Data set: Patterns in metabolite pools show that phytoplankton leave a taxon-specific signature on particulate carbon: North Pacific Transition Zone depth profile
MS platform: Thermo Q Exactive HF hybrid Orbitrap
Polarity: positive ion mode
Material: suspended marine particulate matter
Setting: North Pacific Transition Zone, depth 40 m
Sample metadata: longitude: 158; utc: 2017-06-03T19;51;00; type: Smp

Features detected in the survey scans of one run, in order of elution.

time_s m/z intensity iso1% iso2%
563 398.994 4.0e4 - -
564 152.074 2.3e5 - -
564 97.992 1.4e5 - -
564 189.087 1.4e5 - -
564 260.113 4.5e4 - -
565 170.093 3.0e5 - -
565 63.064 2.7e5 - -
565 84.045 7.6e4 - -
566 220.118 1.4e5 - -
566 444.271 1.4e5 30 -
566 212.258 5.3e4 - -
566 191.093 5.2e4 - -
566 188.092 4.6e4 - -
566 186.076 3.9e4 - -
567 90.056 6.4e4 - -
567 173.129 4.4e4 - -
568 93.045 5.2e4 - -
568 272.970 5.1e4 - -
569 176.092 2.0e5 - -
569 99.045 9.4e4 - -
569 109.040 8.2e4 - -
569 269.035 7.7e4 - -
569 548.073 6.3e4 - -
569 80.948 6.2e4 - -
569 447.161 6.2e4 - -
569 357.099 6.1e4 - -
570 257.153 3.4e5 20 -
570 393.169 1.1e5 - -
570 107.073 8.9e4 - -
570 411.109 7.8e4 - -
570 138.091 7.1e4 - -
570 121.040 6.4e4 - -
570 201.087 5.7e4 - -
570 181.097 4.9e4 - -
570 95.086 4.9e4 - -
570 382.201 4.1e4 - -
571 214.065 2.1e5 - -
571 259.129 1.8e5 - -
571 656.253 1.8e5 - -
571 292.036 1.6e5 - -
571 315.158 1.5e5 - -
571 427.104 1.5e5 - -
571 329.154 1.4e5 - -
571 187.144 1.2e5 - -
571 578.274 9.6e4 - -
571 132.138 9.4e4 - -
571 391.574 7.5e4 - -
571 180.113 7.1e4 - -
571 497.118 6.6e4 - -
571 602.662 6.2e4 - -
571 115.095 5.9e4 - -
571 550.709 5.7e4 - -
571 284.161 5.3e4 - -
571 226.107 5.3e4 - -
571 269.113 4.8e4 - -
571 250.051 2.2e5 - -
571 245.186 1.5e5 - -
571 274.151 1.5e5 - -
571 481.115 1.4e5 - -
571 132.214 1.1e5 - -
571 244.118 6.5e4 - -
571 405.200 5.8e4 - -
571 294.033 5.5e4 - -
571 407.169 5.2e4 - -
571 445.667 5.1e4 - -
571 85.051 4.7e4 - -
571 82.066 4.5e4 - -
571 421.200 4.2e4 - -
572 131.118 2.8e5 - -
572 121.065 1.9e5 - -
572 191.103 1.7e5 - -
572 117.068 1.6e5 - -
572 80.050 1.4e5 - -
572 323.175 8.8e4 - -
572 124.112 5.7e4 - -
573 121.032 1.4e5 - -
573 132.182 1.4e5 - -
573 131.990 1.2e5 - -
573 549.071 1.1e5 - -
573 157.170 8.7e4 - -
573 132.022 7.0e4 - -
573 503.124 6.5e4 - -
573 242.223 5.7e4 - -
573 217.118 5.2e4 - -
573 91.030 5.2e4 - -
574 121.102 3.5e5 - -
574 334.202 3.3e5 14 -
574 77.110 2.7e5 - -
574 131.711 2.1e5 - -
574 339.621 2.1e5 29 -
574 132.495 2.1e5 - -
574 446.168 1.5e5 - -
574 260.197 1.2e5 - -
574 227.114 1.1e5 - -
574 76.103 1.1e5 - -
574 373.095 1.0e5 - -
574 191.147 9.3e4 - -
574 227.529 8.0e4 - -
574 275.144 7.8e4 - -
574 333.196 7.4e4 - -
